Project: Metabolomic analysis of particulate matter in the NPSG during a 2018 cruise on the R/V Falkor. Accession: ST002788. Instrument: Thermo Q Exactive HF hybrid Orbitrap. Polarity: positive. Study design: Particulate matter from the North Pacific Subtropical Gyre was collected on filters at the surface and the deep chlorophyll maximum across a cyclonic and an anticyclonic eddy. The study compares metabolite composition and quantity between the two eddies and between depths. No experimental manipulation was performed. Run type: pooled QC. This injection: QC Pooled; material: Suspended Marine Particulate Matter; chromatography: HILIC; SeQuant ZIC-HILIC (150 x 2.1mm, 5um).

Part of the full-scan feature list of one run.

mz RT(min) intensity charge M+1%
73.065 0.04 4.8e6 - -
61.029 0.04 3.4e6 - -
71.050 0.04 9.2e5 - -
66.035 0.07 3.0e5 - -
124.087 0.09 2.2e7 1 6
179.093 0.09 1.8e7 - -
85.040 0.09 1.1e7 - -
98.072 0.09 8.4e6 - -
99.056 0.09 4.3e6 - -
81.045 0.09 2.1e6 - -
197.104 0.09 1.6e6 - -
113.071 0.09 1.3e6 - -
231.116 0.09 4.2e5 - -
60.045 0.09 4.0e5 - -
107.061 0.09 3.8e5 - -
80.050 0.09 3.8e5 - -
72.045 0.09 3.6e5 - -
84.056 0.11 1.5e7 - -
123.080 0.11 7.1e6 1 8
112.051 0.11 4.0e6 - -
126.066 0.11 3.0e6 - -
137.082 0.11 1.9e6 - -
161.082 0.11 1.9e6 - -
149.082 0.11 1.1e6 - -
167.093 0.11 1.0e6 - -
140.082 0.11 1.0e6 - -
96.056 0.11 9.0e5 - -
164.118 0.11 8.0e5 - -
120.056 0.11 7.8e5 - -
125.071 0.11 6.8e5 - -
74.061 0.11 5.5e5 - -
111.067 0.11 5.3e5 - -
202.109 0.11 5.3e5 - -
153.077 0.11 4.5e5 - -
138.066 0.11 3.8e5 - -
69.045 0.11 3.6e5 - -
95.061 0.11 3.2e5 - -
115.051 0.11 2.9e5 - -
122.072 0.13 1.3e6 - -
151.098 0.13 1.1e6 - -
